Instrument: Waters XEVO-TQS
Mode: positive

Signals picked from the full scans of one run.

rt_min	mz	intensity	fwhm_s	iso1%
1.67	334.564	1.3e8	22	-
1.67	334.628	1.3e8	8	-
1.67	304.924	1.3e8	23	-
1.67	304.988	1.3e8	23	-
1.67	305.116	1.3e8	63	-
1.67	305.372	1.3e8	56	-
1.67	305.436	1.3e8	23	-
1.67	305.500	1.3e8	23	-
1.67	240.522	1.3e8	6	-
1.67	362.666	1.3e8	6	-
1.67	239.754	1.3e8	6	-
1.67	303.644	1.3e8	23	-
1.67	334.692	1.2e8	7	-
1.67	268.306	1.2e8	9	-
1.67	268.370	1.2e8	5	-
1.67	268.434	1.1e8	6	-
1.67	268.498	1.0e8	6	-
1.67	240.586	1.0e8	6	-
1.67	239.689	8.7e7	6	-
1.67	359.594	8.7e7	14	-
1.67	362.730	8.5e7	7	-
1.67	268.562	8.5e7	5	-
1.67	90.967	8.3e7	6	-
1.67	91.031	8.1e7	6	-
1.67	334.756	7.9e7	8	-
1.67	91.095	7.8e7	6	-
1.67	90.839	7.8e7	5	-
1.67	90.903	7.6e7	5	-
1.67	91.159	7.6e7	6	-
1.67	90.775	7.3e7	5	-
1.67	91.223	7.1e7	5	-
1.67	90.711	7.0e7	5	-
1.67	334.820	5.4e7	5	-
1.67	362.794	5.2e7	6	-
1.67	331.555	4.6e7	21	-
1.67	334.884	4.3e7	5	-
1.69	305.564	1.3e8	14	-
1.69	305.628	1.3e8	8	-
1.69	305.692	1.0e8	6	-
1.69	305.756	7.1e7	6	-
1.69	305.820	6.2e7	6	-
1.69	306.204	6.1e7	7	-
1.69	346.086	5.8e7	10	-
1.69	346.278	5.7e7	9	-
1.69	306.140	5.6e7	8	-
1.69	346.022	5.3e7	9	-
1.69	306.332	5.2e7	9	-
1.69	306.268	5.1e7	5	-
1.69	346.470	5.1e7	9	-
1.69	305.948	5.1e7	8	-
1.69	306.076	5.0e7	7	-
1.69	345.958	4.7e7	9	-
1.69	345.830	4.3e7	8	-
1.69	346.534	4.3e7	8	-
1.71	346.214	5.9e7	8	-
1.71	346.406	5.9e7	10	-
1.71	346.150	5.7e7	10	-
1.71	346.342	5.5e7	10	-
1.71	345.894	4.7e7	8	-
1.73	348.199	4.3e7	6	-
1.79	752.426	1.3e8	145	-
1.85	760.939	1.3e8	11	-
1.85	752.490	1.3e8	139	-
1.85	760.811	1.3e8	11	-
1.85	761.003	1.3e8	10	-
1.85	760.683	1.3e8	11	-
1.85	760.747	1.3e8	11	-
1.85	761.067	1.3e8	11	-
1.85	760.619	1.3e8	10	-
1.85	760.875	1.3e8	11	-
1.85	761.131	1.3e8	10	-
1.85	761.195	1.2e8	10	-
1.85	760.555	1.2e8	11	-
1.85	761.259	1.1e8	10	-
1.85	760.491	1.1e8	11	-
1.85	761.323	9.7e7	11	-
1.85	761.387	8.7e7	10	-
1.85	760.427	8.3e7	11	-
1.85	761.451	8.0e7	11	-
1.85	761.643	7.5e7	10	-
1.85	761.707	7.4e7	10	-
1.85	761.579	7.4e7	11	-
1.85	761.515	7.1e7	11	-
1.85	761.899	7.1e7	11	-
1.85	762.027	7.0e7	10	-
1.85	761.835	7.0e7	11	-
1.85	761.771	7.0e7	10	-
1.85	761.963	6.9e7	11	-
1.85	762.091	6.2e7	10	-
1.85	762.155	6.2e7	10	-
1.85	760.363	6.1e7	14	-
1.85	762.219	5.6e7	10	-
1.85	762.283	5.1e7	9	-
1.85	68.558	4.6e7	9	-
1.86	752.554	1.3e8	133	-
1.86	752.810	1.3e8	128	-
1.86	752.682	1.3e8	128	-
1.86	752.938	1.3e8	127	-
1.86	753.130	1.2e8	127	-
1.86	753.066	1.2e8	127	-
1.86	753.194	1.1e8	127	-
1.86	753.322	8.7e7	127	-
1.86	69.134	8.4e7	11	-
1.86	68.942	8.4e7	11	-
1.86	69.006	8.4e7	10	-
1.86	69.070	8.2e7	11	-
1.86	68.878	8.1e7	11	-
1.86	68.814	7.9e7	11	-
1.86	69.198	7.7e7	11	-
1.86	68.750	7.5e7	11	-
1.86	68.686	7.4e7	13	-
1.86	69.262	6.7e7	10	-
1.86	68.622	6.1e7	11	-
1.86	69.326	4.8e7	10	-
1.86	753.514	4.7e7	127	-
1.86	762.347	4.3e7	8	-
1.86	766.572	4.2e7	18	-
1.94	752.618	1.3e8	129	-
1.94	752.554	1.3e8	133	-
1.94	752.746	1.3e8	127	-
1.94	752.874	1.3e8	127	-
1.94	753.002	1.3e8	128	-
1.96	753.258	1.0e8	127	-
1.96	753.386	7.6e7	127	-
1.96	753.450	6.1e7	127	-
1.98	731.304	5.9e7	50	-
2.00	485.892	1.3e8	22	-
2.00	485.956	1.3e8	27	-
2.00	486.596	1.3e8	29	-
2.00	515.466	1.3e8	11	-
2.00	515.402	1.3e8	10	-
2.00	515.338	1.3e8	10	-
2.00	515.274	1.3e8	10	-
2.00	515.146	1.3e8	10	-
2.00	515.082	1.3e8	11	-
2.00	515.018	1.3e8	10	-
2.00	514.762	1.3e8	37	-
2.00	514.826	1.3e8	22	-
2.00	514.890	1.3e8	14	-
2.00	514.954	1.3e8	13	-
2.00	515.530	1.3e8	10	-
2.00	515.594	1.3e8	10	-
2.00	515.658	1.3e8	9	-
2.00	515.722	1.3e8	8	-
2.00	515.786	1.3e8	6	-
2.00	515.914	1.2e8	6	-
2.00	515.978	1.1e8	6	-
2.00	487.813	1.1e8	5	-
2.00	516.042	9.9e7	6	-
2.00	516.362	8.9e7	6	-
2.00	516.234	8.6e7	5	-
2.00	516.298	8.6e7	5	-
2.00	516.170	8.5e7	5	-
2.00	516.426	8.4e7	6	-
2.00	570.323	5.9e7	5	-
2.00	731.688	5.0e7	48	-
2.00	610.009	4.7e7	17	-
2.00	609.945	4.6e7	18	-
2.00	731.816	4.5e7	72	-
2.00	609.817	4.3e7	27	-
2.00	609.881	4.3e7	24	-
2.00	610.073	4.3e7	25	-
2.00	609.753	4.2e7	23	-
2.00	714.918	4.1e7	22	-
2.02	459.711	1.3e8	5	-
2.02	459.647	1.3e8	6	-
2.02	459.583	1.3e8	7	-
2.02	459.519	1.3e8	8	-
2.02	459.455	1.3e8	11	-
2.02	459.391	1.3e8	13	-
2.02	459.327	1.3e8	11	-
2.02	459.263	1.3e8	11	-
2.02	459.199	1.3e8	9	-
2.02	459.135	1.3e8	10	-
2.02	457.791	1.3e8	25	-
2.02	458.751	1.3e8	24	-
2.02	458.815	1.3e8	21	-
2.02	458.879	1.3e8	11	-
2.02	458.943	1.3e8	9	-
2.02	459.007	1.3e8	8	-
2.02	459.071	1.3e8	8	-
2.02	487.685	1.3e8	5	-
2.02	487.621	1.3e8	5	-
2.02	487.557	1.3e8	6	-
2.02	487.493	1.3e8	7	-
2.02	487.429	1.3e8	7	-
2.02	487.365	1.3e8	7	-
2.02	487.301	1.3e8	7	-
2.02	487.237	1.3e8	7	-
2.02	487.173	1.3e8	7	-
2.02	487.109	1.3e8	7	-
2.02	485.828	1.3e8	11	-
2.02	486.661	1.3e8	19	-
2.02	486.724	1.3e8	10	-
2.02	486.789	1.3e8	7	-
2.02	486.853	1.3e8	7	-
2.02	486.917	1.3e8	7	-
2.02	486.981	1.3e8	7	-
2.02	487.045	1.3e8	7	-
2.02	515.210	1.3e8	11	-
2.02	513.801	1.3e8	9	-
2.02	692.451	1.3e8	24	-
2.02	693.284	1.3e8	24	-
2.02	515.850	1.3e8	6	-
2.02	485.764	1.3e8	6	-
2.02	487.749	1.3e8	5	-
2.02	693.348	1.3e8	18	-
2.02	459.775	1.3e8	5	-
2.02	711.462	1.3e8	21	-
2.02	457.727	1.3e8	6	-
2.02	693.412	1.3e8	17	-
2.02	711.526	1.3e8	17	-
2.02	693.476	1.3e8	16	-
2.02	693.540	1.2e8	15	-
2.02	692.387	1.2e8	16	-
2.02	513.737	1.2e8	6	-
2.02	693.604	1.2e8	15	-
2.02	693.668	1.1e8	15	-
2.02	693.924	1.1e8	16	-
2.02	693.796	1.1e8	16	-
2.02	711.590	1.1e8	17	-
2.02	693.988	1.1e8	15	-
2.02	693.860	1.1e8	17	-
2.02	693.732	1.1e8	17	-
2.02	711.846	1.1e8	16	-
2.02	694.052	1.1e8	15	-
2.02	711.718	1.1e8	17	-
2.02	711.910	1.0e8	16	-
2.02	711.654	1.0e8	17	-
2.02	711.782	1.0e8	16	-
2.02	709.285	9.8e7	15	-
2.02	711.974	9.8e7	16	-
2.02	694.116	9.2e7	17	-
2.02	712.038	9.2e7	17	-
2.02	712.102	9.1e7	16	-
2.02	712.166	8.8e7	17	-
2.02	694.180	8.8e7	16	-
2.02	694.244	8.3e7	16	-
2.02	516.554	8.2e7	5	-
2.02	712.230	7.7e7	16	-
2.02	694.308	7.3e7	16	-
2.02	712.294	6.5e7	16	-
2.02	692.323	6.4e7	15	-
2.02	694.372	5.7e7	18	-
2.02	712.358	5.4e7	17	-
2.02	694.436	5.0e7	21	-
2.02	712.422	4.7e7	14	-
2.02	694.500	4.3e7	15	-
2.04	388.336	6.8e7	13	-
2.04	388.080	6.8e7	18	-
2.04	388.272	6.7e7	21	-
2.09	239.754	4.3e7	18	-
2.11	181.943	1.3e8	14	-
2.11	182.456	1.0e8	13	-
2.11	182.520	7.0e7	11	-
2.11	181.623	5.7e7	13	-
2.13	182.135	1.3e8	14	-
2.13	182.007	1.3e8	14	-
2.13	182.071	1.3e8	14	-
2.13	182.199	1.3e8	14	-
2.13	182.263	1.3e8	13	-
2.13	182.327	1.3e8	14	-
2.13	181.879	1.3e8	14	-
2.13	181.815	1.3e8	13	-
2.13	182.391	1.2e8	14	-
2.13	181.751	1.1e8	13	-
2.13	181.687	9.9e7	14	-
2.15	752.426	1.3e8	145	-
2.26	83.220	4.4e7	30	-
2.34	83.028	5.0e7	29	-
2.34	82.900	4.9e7	27	-
2.34	82.964	4.8e7	30	-
2.36	83.092	4.9e7	30	-
2.36	82.836	4.7e7	27	-
2.36	82.772	4.7e7	30	-
2.36	83.156	4.6e7	27	-
2.38	752.426	1.3e8	145	-
2.42	97.049	4.5e7	45	-
2.44	96.985	5.1e7	43	-
2.45	97.113	4.8e7	42	-
2.45	97.241	4.6e7	46	-
2.53	96.857	4.6e7	45	-
2.53	97.177	4.5e7	46	-
2.53	96.793	4.3e7	46	-
2.57	96.729	4.2e7	43	-
2.59	96.921	4.6e7	47	-
2.78	750.314	1.3e8	136	-
2.89	752.490	1.3e8	139	-
3.08	764.972	1.3e8	130	-
3.08	765.035	1.3e8	130	-
3.18	764.843	1.3e8	130	-
3.22	764.972	1.3e8	130	-
3.24	765.035	1.3e8	130	-
3.31	764.908	1.3e8	130	-
3.31	764.780	1.3e8	130	-
3.44	752.490	1.3e8	139	-
3.54	750.250	6.2e7	128	-
3.56	764.780	1.3e8	130	-
3.56	764.843	1.3e8	130	-
3.58	765.035	1.3e8	130	-
3.60	764.651	1.3e8	130	-
3.60	764.972	1.3e8	130	-
3.60	764.908	1.3e8	130	-
3.60	765.164	1.3e8	130	-
3.60	765.100	1.3e8	130	-
3.60	764.716	1.3e8	130	-
3.62	764.587	1.3e8	128	-
3.62	766.380	7.8e7	94	-
3.64	765.356	1.3e8	104	-
3.64	765.740	1.3e8	96	-
3.64	765.548	1.3e8	101	-
3.64	764.459	1.3e8	95	-
3.64	765.932	1.3e8	96	-
3.64	765.804	1.3e8	101	-
3.64	765.868	1.2e8	102	-
3.64	765.996	1.2e8	96	-
3.64	766.124	1.2e8	96	-
3.64	766.188	1.1e8	96	-
3.64	766.572	5.0e7	96	-
3.64	767.020	4.3e7	93	-
3.65	764.524	1.3e8	104	-
3.65	765.292	1.3e8	103	-
3.65	765.228	1.3e8	128	-
3.65	765.420	1.3e8	99	-
3.65	765.484	1.3e8	101	-
3.65	765.676	1.3e8	95	-
3.65	765.612	1.2e8	96	-
3.65	766.060	1.2e8	96	-
3.65	766.252	9.5e7	101	-
3.65	766.316	8.5e7	97	-
3.65	766.444	6.6e7	95	-
3.65	766.508	5.9e7	96	-
3.65	766.764	4.5e7	93	-
3.65	766.700	4.5e7	95	-
3.65	766.636	4.3e7	107	-
3.65	764.331	4.2e7	99	-
3.65	766.892	4.2e7	99	-
3.67	752.490	1.3e8	139	-
3.71	764.395	7.6e7	103	-
3.94	737.513	6.6e7	15	-
3.94	737.577	6.1e7	15	-
3.94	738.281	4.2e7	19	-
3.96	736.937	1.0e8	13	-
3.96	736.809	9.8e7	13	-
3.96	736.745	9.7e7	13	-
3.96	736.873	9.6e7	14	-
3.96	737.001	9.2e7	14	-
3.96	737.129	9.1e7	14	-
3.96	737.065	8.9e7	14	-
3.96	736.680	8.8e7	11	-
3.96	736.617	8.8e7	13	-
3.96	737.193	8.1e7	13	-
3.96	736.553	7.8e7	13	-
3.96	736.488	7.2e7	11	-
3.96	737.257	7.0e7	14	-
3.96	737.449	6.6e7	15	-
3.96	737.321	6.5e7	14	-
3.96	737.897	6.5e7	16	-
3.96	737.833	6.4e7	17	-
3.96	737.705	6.2e7	15	-
3.96	738.025	6.2e7	18	-
3.96	737.641	6.0e7	17	-
3.96	737.769	6.0e7	17	-
3.96	737.961	6.0e7	21	-
3.96	737.385	5.9e7	15	-
3.96	738.089	5.7e7	18	-
3.96	738.153	5.6e7	19	-
3.96	736.425	5.0e7	13	-
3.96	738.217	4.8e7	18	-
4.00	730.664	1.3e8	124	-
4.00	730.728	1.3e8	124	-
4.00	730.792	1.3e8	126	-
4.04	730.856	1.3e8	124	-
4.05	730.600	1.3e8	124	-
4.05	730.920	1.3e8	124	-
4.05	730.984	1.3e8	124	-
4.05	731.048	1.3e8	124	-
4.07	730.536	1.3e8	124	-
4.07	730.472	1.3e8	122	-
4.07	731.112	1.3e8	123	-
4.09	730.408	1.3e8	122	-
4.11	731.176	1.3e8	122	-
4.11	731.240	1.3e8	122	-
4.17	731.304	1.3e8	121	-
4.26	731.176	1.3e8	122	-
4.30	730.472	1.3e8	122	-
4.32	730.408	1.3e8	122	-
4.47	714.662	1.3e8	18	-
4.47	714.406	1.0e8	16	-
4.47	714.342	6.6e7	15	-
4.47	716.262	4.6e7	14	-
4.49	730.536	1.3e8	124	-
4.49	730.600	1.3e8	124	-
4.49	730.664	1.3e8	124	-
4.49	731.048	1.3e8	124	-
4.57	730.536	1.3e8	124	-
4.59	730.472	1.3e8	122	-
4.59	731.112	1.3e8	123	-
4.59	145.003	6.2e7	14	-
4.59	144.811	5.8e7	36	-
